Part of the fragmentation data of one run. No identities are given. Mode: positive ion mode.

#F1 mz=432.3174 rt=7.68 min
414.3061 : 100
432.3172 : 41
76.0412 : 19
107.0877 : 11
339.2729 : 10
81.0718 : 10
321.2625 : 8
133.1033 : 8
147.1190 : 8
95.0875 : 8
159.1193 : 7
145.1033 : 7
135.1189 : 7
161.1352 : 7

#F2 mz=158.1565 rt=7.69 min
125.0046 : 100
158.1563 : 87
97.0096 : 43
102.0933 : 28
106.9940 : 26
78.9988 : 13
148.0207 : 13
57.0716 : 11
55.9361 : 7
130.0099 : 5
120.0255 : 4
146.9635 : 4
128.9528 : 3
153.9579 : 3

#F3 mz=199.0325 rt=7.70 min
125.0046 : 100
158.0052 : 48
106.9939 : 45
176.0161 : 40
97.0096 : 23
74.0982 : 17
78.9989 : 11
148.0206 : 10
128.9529 : 8
158.1564 : 8
146.9635 : 6
130.0099 : 5
55.9361 : 4
100.0777 : 4

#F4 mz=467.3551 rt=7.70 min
450.3274 : 100
432.3174 : 77
414.3059 : 64
339.2728 : 23
76.0410 : 23
321.2622 : 13
119.0876 : 13
81.0718 : 13
201.1666 : 12
158.0835 : 12
107.0875 : 11
161.1352 : 10
135.1190 : 8
149.1352 : 8

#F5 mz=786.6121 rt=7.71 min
184.0761 : 100
786.6090 : 58
86.0983 : 39
125.0019 : 24
60.0825 : 8
71.0747 : 4
185.0797 : 3
98.9860 : 3
104.1091 : 2

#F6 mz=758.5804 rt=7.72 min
184.0762 : 100
758.5798 : 67
86.0983 : 39
125.0019 : 25
60.0825 : 9
71.0747 : 4
98.9861 : 4
104.1090 : 2

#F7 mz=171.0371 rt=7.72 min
148.0207 : 100
97.0096 : 80
89.0729 : 50
120.0257 : 46
130.0100 : 40
72.0462 : 40
148.9792 : 17
78.9989 : 16
83.0874 : 10
171.0367 : 9
55.0559 : 7
130.9682 : 6
125.9634 : 4
107.9524 : 4

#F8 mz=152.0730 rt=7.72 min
152.0729 : 100
110.0621 : 89
88.0061 : 71
97.0115 : 61
111.0223 : 49
115.9662 : 15
100.0161 : 11
133.9767 : 10
79.0006 : 8
138.9823 : 5
106.0167 : 4
116.9745 : 4
87.0059 : 4
120.0277 : 3

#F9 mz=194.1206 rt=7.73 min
194.1205 : 100
135.0462 : 61
58.0668 : 20
107.0509 : 6
170.9756 : 6
111.9705 : 4
141.9725 : 4
129.9812 : 3
82.9350 : 2
149.0618 : 2
176.0734 : 2
70.9436 : 2
125.9661 : 2
109.9606 : 1

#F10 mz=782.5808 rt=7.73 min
184.0762 : 100
782.5803 : 60
86.0984 : 42
125.0019 : 24
60.0825 : 10
71.0748 : 4
98.9861 : 3
104.1090 : 2

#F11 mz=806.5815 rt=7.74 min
184.0762 : 100
806.5801 : 66
86.0983 : 42
125.0019 : 27
60.0825 : 9
71.0747 : 5
98.9861 : 4
146.9840 : 2
104.1089 : 2
155.1206 : 2

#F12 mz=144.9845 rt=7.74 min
121.9682 : 100
99.0460 : 69
62.9308 : 27
127.0411 : 23
71.0509 : 19
144.9843 : 17
81.0354 : 7
93.0385 : 6
122.0214 : 6
103.9576 : 5
57.0352 : 5
85.0304 : 4
55.0195 : 4
53.0402 : 3

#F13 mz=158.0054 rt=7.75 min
125.0046 : 100
97.0096 : 40
106.9939 : 25
148.0207 : 15
78.9989 : 11
120.0256 : 5
130.0101 : 4
102.0933 : 3
112.1140 : 3
158.0052 : 2
55.9361 : 2

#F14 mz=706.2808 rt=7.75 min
706.2802 : 100
184.0762 : 61
86.0983 : 24
688.2697 : 19
125.0020 : 16
185.0798 : 14
573.2178 : 8
530.2152 : 7
186.0807 : 6
60.0825 : 6
87.1017 : 4
516.2020 : 3
644.2797 : 3
98.9862 : 2

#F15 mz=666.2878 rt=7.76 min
666.2877 : 100
98.0079 : 32
618.2838 : 21
165.1048 : 18
91.0562 : 12
167.1204 : 11
120.0829 : 9
111.0573 : 9
117.0719 : 8
213.1086 : 8
250.1629 : 7
103.0599 : 6
266.1577 : 5
210.1269 : 5

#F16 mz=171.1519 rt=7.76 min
148.0208 : 100
97.0096 : 77
171.1519 : 69
89.0729 : 52
72.0462 : 44
120.0257 : 43
130.0101 : 39
148.9794 : 33
78.9989 : 14
130.9685 : 12
83.0874 : 11
89.9418 : 9
55.0559 : 9
125.9629 : 8

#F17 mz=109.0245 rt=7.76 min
86.0083 : 100
87.0060 : 41
95.0136 : 15
98.0154 : 13
77.0029 : 9
96.0113 : 6
67.0560 : 6
74.9995 : 5
109.0245 : 5
71.9420 : 3
81.0718 : 3
84.0047 : 2

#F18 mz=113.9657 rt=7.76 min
72.9390 : 100
68.0513 : 64
86.0732 : 55
90.9497 : 41
91.0029 : 38
113.9657 : 21
86.0620 : 16
104.0840 : 16
108.9601 : 10
72.0462 : 10
72.0825 : 10
100.0078 : 9
83.0873 : 9
69.0717 : 9

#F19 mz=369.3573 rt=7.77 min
369.3570 : 100
147.1191 : 22
95.0876 : 20
81.0718 : 18
109.1032 : 17
161.1349 : 15
135.1191 : 12
105.0718 : 9
67.0560 : 9
93.0720 : 8
69.0718 : 8
83.0874 : 8
119.0874 : 8
133.1032 : 7

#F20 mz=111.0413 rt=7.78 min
88.0062 : 100
97.0115 : 83
87.0060 : 61
99.0154 : 15
96.0113 : 9
106.0169 : 6
83.0624 : 5
79.0010 : 5
100.0138 : 5
78.0008 : 4
68.0512 : 3
72.9390 : 3
90.0097 : 2
82.0541 : 2

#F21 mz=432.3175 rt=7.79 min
414.3062 : 100
432.3175 : 36
76.0412 : 19
339.2735 : 10
321.2628 : 9
81.0717 : 9
107.0875 : 9
95.0876 : 8
119.0873 : 8
121.1035 : 7
105.0719 : 7
159.1196 : 7
147.1195 : 7
201.1676 : 7

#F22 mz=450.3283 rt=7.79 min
414.3059 : 100
432.3167 : 88
357.1517 : 33
76.0412 : 29
406.2181 : 24
450.3292 : 20
372.1768 : 18
339.2717 : 17
321.2640 : 14
201.1667 : 13
432.1982 : 12
81.0718 : 12
107.0877 : 11
119.0877 : 11

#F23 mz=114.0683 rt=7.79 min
114.0682 : 100
72.9389 : 15
86.0731 : 12
68.0512 : 11
90.9496 : 8
91.0031 : 6
104.0838 : 3
108.9602 : 2
86.0619 : 2
96.0827 : 1
72.0462 : 1
100.0082 : 1
83.0872 : 1
72.0825 : 1

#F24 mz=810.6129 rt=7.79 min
184.0762 : 100
810.6116 : 59
86.0984 : 44
125.0020 : 31
60.0825 : 9
71.0748 : 5
104.1092 : 3
98.9861 : 3
185.0796 : 2

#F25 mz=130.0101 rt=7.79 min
97.0096 : 100
84.0827 : 46
120.0256 : 36
84.0463 : 33
85.0088 : 12
78.9989 : 11
108.0248 : 4
94.0140 : 3
67.9366 : 3
60.9883 : 3
70.0668 : 3
112.0775 : 3
125.0055 : 2
67.0558 : 2

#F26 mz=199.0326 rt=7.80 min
125.0046 : 100
158.0053 : 47
106.9940 : 43
176.0161 : 35
97.0096 : 23
74.0983 : 14
78.9989 : 10
148.0207 : 10
130.0098 : 6
128.9530 : 6
146.9636 : 5
100.0777 : 5
55.9360 : 4
135.9476 : 3

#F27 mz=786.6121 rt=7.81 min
184.0762 : 100
786.6088 : 61
86.0983 : 37
125.0019 : 24
60.0825 : 8
98.9861 : 3
71.0747 : 3
185.0798 : 3
104.1091 : 2

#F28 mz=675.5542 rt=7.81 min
184.0762 : 100
675.5530 : 51
86.0983 : 32
125.0019 : 20
155.1204 : 10
60.0826 : 7
493.2782 : 4
120.0828 : 4
98.9862 : 3
71.0748 : 2
104.1090 : 2

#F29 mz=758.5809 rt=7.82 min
184.0762 : 100
758.5800 : 61
86.0983 : 38
125.0019 : 24
60.0825 : 8
71.0747 : 3
98.9861 : 3
104.1089 : 2

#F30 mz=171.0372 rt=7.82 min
148.0207 : 100
97.0096 : 78
89.0729 : 56
120.0256 : 44
72.0462 : 44
130.0100 : 39
148.9794 : 17
78.9989 : 15
83.0874 : 13
171.0368 : 11
55.0559 : 9
130.9687 : 7
107.9525 : 5
89.9417 : 5

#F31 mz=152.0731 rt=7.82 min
152.0729 : 100
110.0621 : 99
88.0062 : 94
97.0115 : 74
111.0223 : 62
115.9661 : 18
133.9768 : 12
100.0165 : 8
79.0006 : 7
138.9822 : 6
106.0170 : 5
134.0621 : 5
87.0060 : 5
116.9741 : 4

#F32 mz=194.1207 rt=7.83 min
194.1205 : 100
135.0461 : 63
58.0668 : 20
107.0511 : 7
170.9753 : 7
141.9725 : 5
111.9703 : 4
129.9810 : 3
82.9351 : 3
176.0731 : 2
125.9660 : 2
149.0626 : 2
108.9629 : 1
130.0186 : 1

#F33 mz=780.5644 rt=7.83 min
780.5628 : 100
184.0762 : 57
86.0983 : 41
146.9840 : 23
125.0020 : 14
67.0560 : 6
81.0717 : 6
70.0669 : 6
95.0876 : 6
84.0826 : 5
120.0830 : 5
60.0825 : 5
71.0746 : 4
57.0716 : 4

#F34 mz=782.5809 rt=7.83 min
184.0762 : 100
782.5801 : 60
86.0983 : 40
125.0019 : 26
60.0825 : 9
71.0748 : 4
98.9861 : 3
104.1090 : 3

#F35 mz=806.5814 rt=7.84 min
184.0762 : 100
806.5802 : 65
86.0983 : 42
125.0019 : 25
60.0825 : 9
71.0747 : 4
98.9861 : 4
146.9840 : 3
104.1090 : 2

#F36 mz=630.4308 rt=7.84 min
365.3254 : 100
383.3362 : 46
559.3695 : 36
595.3933 : 36
613.4036 : 27
577.3826 : 21
401.3465 : 20
109.1032 : 15
81.0718 : 15
95.0875 : 15
69.0717 : 14
145.1034 : 13
253.1981 : 12
105.0717 : 11

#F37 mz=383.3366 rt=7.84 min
383.3361 : 100
365.3254 : 92
81.0717 : 19
95.0874 : 18
69.0716 : 16
109.1031 : 13
145.1034 : 10
213.1666 : 10
107.0872 : 9
159.1196 : 8
105.0719 : 8
133.1037 : 8
119.0876 : 8
147.1190 : 8

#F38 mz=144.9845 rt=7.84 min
121.9682 : 100
99.0460 : 66
62.9308 : 25
71.0509 : 20
144.9842 : 19
127.0412 : 18
81.0354 : 5
103.9577 : 4
93.0387 : 4
122.0215 : 4
53.0402 : 4
57.0352 : 4
85.0302 : 4
55.0196 : 3

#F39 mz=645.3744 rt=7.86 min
155.1202 : 100
463.2657 : 47
120.0828 : 38
183.1156 : 16
627.3629 : 16
645.3738 : 16
178.0889 : 12
250.1626 : 12
131.0876 : 6
91.0561 : 4
117.0719 : 4
445.2545 : 3
308.1687 : 3
427.2443 : 2

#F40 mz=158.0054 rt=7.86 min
125.0046 : 100
97.0096 : 42
106.9939 : 23
148.0208 : 13
78.9989 : 11
130.0100 : 6
120.0256 : 5
112.1141 : 3
55.9361 : 3
158.0053 : 2

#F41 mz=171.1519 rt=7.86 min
148.0207 : 100
97.0096 : 93
171.1518 : 87
89.0729 : 62
72.0462 : 51
120.0256 : 46
130.0100 : 40
148.9793 : 38
83.0874 : 15
78.9989 : 15
130.9685 : 12
107.9524 : 9
55.0559 : 9
125.9629 : 8

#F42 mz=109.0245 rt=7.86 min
86.0083 : 100
87.0059 : 28
95.0136 : 15
98.0154 : 14
77.0029 : 7
74.9995 : 6
67.0561 : 6
109.0246 : 5
96.0111 : 5

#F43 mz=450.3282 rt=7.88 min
414.3061 : 100
432.3172 : 44
450.3278 : 31
76.0412 : 19
339.2730 : 15
321.2621 : 14
107.0873 : 11
81.0718 : 9
105.0719 : 9
135.1190 : 8
215.1830 : 8
133.1031 : 8
211.1509 : 7
149.1349 : 7

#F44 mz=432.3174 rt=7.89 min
414.3061 : 100
432.3171 : 55
76.0412 : 16
339.2731 : 13
321.2622 : 11
107.0875 : 10
81.0717 : 9
135.1188 : 8
95.0874 : 8
215.1827 : 7
121.1033 : 7
109.1032 : 7
133.1033 : 7
119.0876 : 7

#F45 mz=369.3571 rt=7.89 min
369.3570 : 100
147.1190 : 23
95.0875 : 20
81.0717 : 19
109.1032 : 16
161.1349 : 16
135.1190 : 14
105.0719 : 10
67.0560 : 10
69.0717 : 9
107.0877 : 8
119.0877 : 8
83.0875 : 8
133.1032 : 8

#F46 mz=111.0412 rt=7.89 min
88.0061 : 100
97.0115 : 85
87.0060 : 62
99.0155 : 16
96.0114 : 10
106.0167 : 9
78.0007 : 7
100.0133 : 5
68.0512 : 4
79.0008 : 4

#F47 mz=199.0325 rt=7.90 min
125.0046 : 100
158.0052 : 47
176.0161 : 40
106.9939 : 40
97.0096 : 20
74.0982 : 13
148.0207 : 11
78.9989 : 8
146.9635 : 5
128.9527 : 5
130.0099 : 5
100.0777 : 4
55.9361 : 3
158.9639 : 3

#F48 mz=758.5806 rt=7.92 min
184.0762 : 100
758.5798 : 58
86.0983 : 36
125.0019 : 24
60.0825 : 7
71.0747 : 4
98.9861 : 3
104.1090 : 2

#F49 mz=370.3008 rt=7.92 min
85.0303 : 100
370.3006 : 73
60.0825 : 11
144.1043 : 3
81.0718 : 3
57.0352 : 3
69.0717 : 3
95.0875 : 2
109.1030 : 2

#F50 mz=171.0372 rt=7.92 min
148.0207 : 100
97.0096 : 86
89.0729 : 56
72.0462 : 51
120.0257 : 43
130.0100 : 42
148.9794 : 20
78.9988 : 14
83.0874 : 13
55.0559 : 11
171.0372 : 10
57.0716 : 10
130.9685 : 7
73.0302 : 6

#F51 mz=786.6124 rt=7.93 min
184.0762 : 100
786.6094 : 55
86.0983 : 40
125.0019 : 24
60.0825 : 9
71.0747 : 4
98.9862 : 4
185.0795 : 3
104.1089 : 3

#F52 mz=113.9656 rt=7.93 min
72.9390 : 100
68.0513 : 75
86.0732 : 62
91.0029 : 48
90.9496 : 45
100.0079 : 25
113.9657 : 22
104.0839 : 16
86.0621 : 12
72.0462 : 11
108.9600 : 11
58.0667 : 8
83.0870 : 7
69.0715 : 6

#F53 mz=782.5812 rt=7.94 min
184.0762 : 100
782.5803 : 68
86.0983 : 40
125.0019 : 24
60.0825 : 8
71.0747 : 4
98.9861 : 4
104.1090 : 3

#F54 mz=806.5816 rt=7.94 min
184.0762 : 100
806.5806 : 75
86.0983 : 45
125.0019 : 27
60.0825 : 10
98.9862 : 4
71.0747 : 4
104.1089 : 3

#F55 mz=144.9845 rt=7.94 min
121.9682 : 100
99.0460 : 47
62.9308 : 26
144.9842 : 18
127.0411 : 16
71.0510 : 14
103.9571 : 5
85.0302 : 4
93.0385 : 4
122.0216 : 4
81.0354 : 4
53.0402 : 4
57.0351 : 3
55.0195 : 2

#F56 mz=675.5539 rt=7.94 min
184.0762 : 100
675.5532 : 51
86.0983 : 34
125.0019 : 23
60.0825 : 8
71.0748 : 4
104.1090 : 3
98.9860 : 2

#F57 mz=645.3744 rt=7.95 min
155.1202 : 100
463.2657 : 56
120.0828 : 37
645.3744 : 19
183.1156 : 19
627.3628 : 17
250.1626 : 12
178.0888 : 10
131.0876 : 5
117.0719 : 5
91.0561 : 4
445.2541 : 3

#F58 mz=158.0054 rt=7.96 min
125.0046 : 100
97.0095 : 44
106.9939 : 25
148.0208 : 15
78.9989 : 12
130.0099 : 5
120.0256 : 5
112.1141 : 3
55.9361 : 3

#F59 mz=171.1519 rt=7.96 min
148.0206 : 100
97.0095 : 85
171.1518 : 80
89.0728 : 55
120.0256 : 50
72.0462 : 47
130.0100 : 40
148.9792 : 38
78.9989 : 17
83.0874 : 12
130.9684 : 11
55.0559 : 10
89.9418 : 8
125.9629 : 8

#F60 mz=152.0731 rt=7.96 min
152.0729 : 100
88.0061 : 99
110.0621 : 90
97.0115 : 78
111.0222 : 75
115.9661 : 20
133.9768 : 14
100.0162 : 11
79.0006 : 9
138.9823 : 7
87.0058 : 7
106.0167 : 6
120.0273 : 5
116.9740 : 5

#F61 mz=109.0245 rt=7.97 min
86.0083 : 100
87.0060 : 33
95.0137 : 13
98.0154 : 13
77.0029 : 8
109.0245 : 5
67.0560 : 5
74.9995 : 4
96.0113 : 4
84.0048 : 3
81.0716 : 2

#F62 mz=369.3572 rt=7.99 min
369.3570 : 100
147.1191 : 21
81.0718 : 19
95.0876 : 18
161.1349 : 18
109.1032 : 16
135.1191 : 13
98.0080 : 11
93.0718 : 9
67.0559 : 9
69.0717 : 9
105.0720 : 8
83.0875 : 8
133.1033 : 8

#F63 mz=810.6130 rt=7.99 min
184.0762 : 100
810.6109 : 58
86.0983 : 38
125.0019 : 25
60.0825 : 8
71.0748 : 4
98.9860 : 3
104.1089 : 3

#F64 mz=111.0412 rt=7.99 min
88.0061 : 100
97.0115 : 81
87.0060 : 70
99.0157 : 20
96.0113 : 9
106.0167 : 5
68.0513 : 5
78.0007 : 4
100.0131 : 4
79.0008 : 4
89.0041 : 4
72.9390 : 3
98.0090 : 3
83.0626 : 3

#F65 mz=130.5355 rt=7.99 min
97.0096 : 100
84.0827 : 40
120.0257 : 36
84.0463 : 32
85.0087 : 15
78.9988 : 11
108.0248 : 8
125.9634 : 5
85.0495 : 4
60.9882 : 4
67.9366 : 4
86.0618 : 3
93.0384 : 3
85.0861 : 3

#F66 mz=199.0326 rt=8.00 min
125.0046 : 100
158.0053 : 46
106.9940 : 41
176.0161 : 37
97.0096 : 21
74.0983 : 17
78.9989 : 10
148.0207 : 9
128.9527 : 7
146.9635 : 5
130.0103 : 5
100.0778 : 5
55.9361 : 4
158.9637 : 3

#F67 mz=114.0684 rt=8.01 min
114.0683 : 100
72.9390 : 23
68.0513 : 11
86.0732 : 9
90.9497 : 9
91.0032 : 8
86.0620 : 2
96.0825 : 2
104.0839 : 2
108.9603 : 2
100.0080 : 2
69.0715 : 2
72.0462 : 1
58.0669 : 1

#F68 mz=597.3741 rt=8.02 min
180.1047 : 100
597.3732 : 39
305.1905 : 11
138.0935 : 4
126.0935 : 4
83.0874 : 3
120.0827 : 3

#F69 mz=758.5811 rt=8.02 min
184.0762 : 100
758.5801 : 63
86.0983 : 35
125.0019 : 22
60.0825 : 7
71.0747 : 3
98.9862 : 3
104.1090 : 2

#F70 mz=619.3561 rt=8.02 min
619.3558 : 100
315.1725 : 48
202.0870 : 47
148.0756 : 15
327.1734 : 4
184.0764 : 1

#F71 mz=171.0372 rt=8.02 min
148.0208 : 100
97.0096 : 94
89.0729 : 59
72.0462 : 48
120.0257 : 44
130.0101 : 40
148.9795 : 18
78.9989 : 17
83.0874 : 15
171.0370 : 12
55.0559 : 8
130.9687 : 6
125.9631 : 5
143.0419 : 5

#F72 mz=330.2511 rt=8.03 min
313.2240 : 100
330.2481 : 25
69.0717 : 24
81.0718 : 22
95.0874 : 21
61.0124 : 18
55.0559 : 17
83.0872 : 16
105.0719 : 12
109.1035 : 11
67.0560 : 10
79.0559 : 10
97.1032 : 9
161.0733 : 9

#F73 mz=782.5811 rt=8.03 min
184.0761 : 100
782.5800 : 62
86.0983 : 40
125.0018 : 25
60.0825 : 8
71.0748 : 4
98.9860 : 4
104.1089 : 3

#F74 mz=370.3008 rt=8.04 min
85.0303 : 100
370.3005 : 74
60.0825 : 12
144.1041 : 3
57.0352 : 2
121.1031 : 2
69.0717 : 2

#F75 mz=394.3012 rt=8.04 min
394.3007 : 100
85.0303 : 73
60.0825 : 13
93.0718 : 10
67.0560 : 7
81.0717 : 6
79.0562 : 6
107.0875 : 5
144.1040 : 4
69.0717 : 4
95.0876 : 4
121.1031 : 3
353.0875 : 3
55.0559 : 3

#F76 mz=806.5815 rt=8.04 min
184.0762 : 100
806.5806 : 67
86.0983 : 43
125.0019 : 25
60.0825 : 10
71.0747 : 5
98.9860 : 4
104.1089 : 3

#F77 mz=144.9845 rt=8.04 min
121.9683 : 100
99.0461 : 47
62.9308 : 27
144.9843 : 17
127.0412 : 12
71.0510 : 11
103.9574 : 6
93.0386 : 4
85.0302 : 4
55.0194 : 4
81.0353 : 3
57.0350 : 3
122.0213 : 3
53.0401 : 2

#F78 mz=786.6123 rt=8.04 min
184.0762 : 100
786.6092 : 60
86.0983 : 39
125.0019 : 24
60.0825 : 9
71.0748 : 4
185.0796 : 4
98.9861 : 3
104.1093 : 3

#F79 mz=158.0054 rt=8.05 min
125.0046 : 100
97.0096 : 44
106.9939 : 27
148.0207 : 14
78.9989 : 12
130.0100 : 5
120.0256 : 5
112.1142 : 4
55.9361 : 2
158.0053 : 2

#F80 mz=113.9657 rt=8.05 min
72.9389 : 100
68.0512 : 52
90.9495 : 48
86.0732 : 45
91.0031 : 38
113.9654 : 20
104.0839 : 15
86.0619 : 11
72.0462 : 9
108.9605 : 8
100.0080 : 8
72.0827 : 6
96.0831 : 6
79.0560 : 6

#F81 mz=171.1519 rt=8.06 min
148.0208 : 100
97.0096 : 91
171.1518 : 87
89.0729 : 58
72.0462 : 51
120.0257 : 48
130.0101 : 38
148.9794 : 35
78.9989 : 16
83.0874 : 14
130.9686 : 12
55.0559 : 10
125.9631 : 9
89.9418 : 8

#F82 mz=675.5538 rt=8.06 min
184.0762 : 100
675.5533 : 50
86.0983 : 35
125.0019 : 24
60.0825 : 8
71.0748 : 3
104.1089 : 3
98.9862 : 3

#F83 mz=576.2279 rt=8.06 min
113.9657 : 100
494.1729 : 76
131.9764 : 67
535.1993 : 45
211.9342 : 34
234.9506 : 29
154.9926 : 26
72.9389 : 19
355.1752 : 15
229.9449 : 11
283.2462 : 9
95.0874 : 9
81.0716 : 8
159.1193 : 8

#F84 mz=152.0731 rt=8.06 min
88.0062 : 100
152.0729 : 93
110.0621 : 80
97.0115 : 79
111.0223 : 68
115.9662 : 18
133.9768 : 13
100.0163 : 10
79.0006 : 9
106.0170 : 6
138.9823 : 5
116.9740 : 5
87.0060 : 5
120.0274 : 4

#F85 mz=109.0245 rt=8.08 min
86.0083 : 100
87.0060 : 31
95.0136 : 16
98.0154 : 13
77.0029 : 7
109.0244 : 6
74.9995 : 4
67.0561 : 4
96.0112 : 4
78.0006 : 2

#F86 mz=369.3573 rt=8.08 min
369.3563 : 100
95.0875 : 22
147.1190 : 22
81.0717 : 18
109.1031 : 17
161.1348 : 15
85.0303 : 13
135.1189 : 11
100.0777 : 11
83.0873 : 8
133.1032 : 8
93.0717 : 8
67.0560 : 8
119.0874 : 8

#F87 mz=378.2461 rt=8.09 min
262.2568 : 100
82.0670 : 24
378.2459 : 20
360.2346 : 9
79.0561 : 6
67.0560 : 6
93.0718 : 6
96.0826 : 6
81.0718 : 5
55.0559 : 5
95.0874 : 5
91.0561 : 4
245.2301 : 4
107.0874 : 3

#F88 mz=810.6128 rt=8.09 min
184.0761 : 100
810.6113 : 56
86.0983 : 38
125.0018 : 25
60.0825 : 9
71.0747 : 4
98.9861 : 3
104.1091 : 3

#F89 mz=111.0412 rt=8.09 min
88.0061 : 100
97.0115 : 72
87.0060 : 60
99.0152 : 20
96.0113 : 10
106.0168 : 9
100.0132 : 5
78.0007 : 5
89.0037 : 3
83.0623 : 3
72.9389 : 3
90.9498 : 3
55.0557 : 2
90.0103 : 2

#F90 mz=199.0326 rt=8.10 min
125.0046 : 100
158.0053 : 43
106.9939 : 38
176.0161 : 38
97.0096 : 21
74.0983 : 15
78.9988 : 9
148.0207 : 9
128.9529 : 6
146.9635 : 5
130.0099 : 5
100.0776 : 4
55.9361 : 4
158.9635 : 3

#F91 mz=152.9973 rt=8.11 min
89.0039 : 100
98.0092 : 93
112.0199 : 84
70.9436 : 44
111.9703 : 43
129.9810 : 36
100.0163 : 27
97.0115 : 26
117.9616 : 24
88.0061 : 24
83.0510 : 23
111.0654 : 19
70.9596 : 18
111.0222 : 14

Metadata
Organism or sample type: Homo sapiens
Study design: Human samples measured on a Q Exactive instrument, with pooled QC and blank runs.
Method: Q Exactive
Title: data grenoble-08-06-2020-blabla
Tags: chu
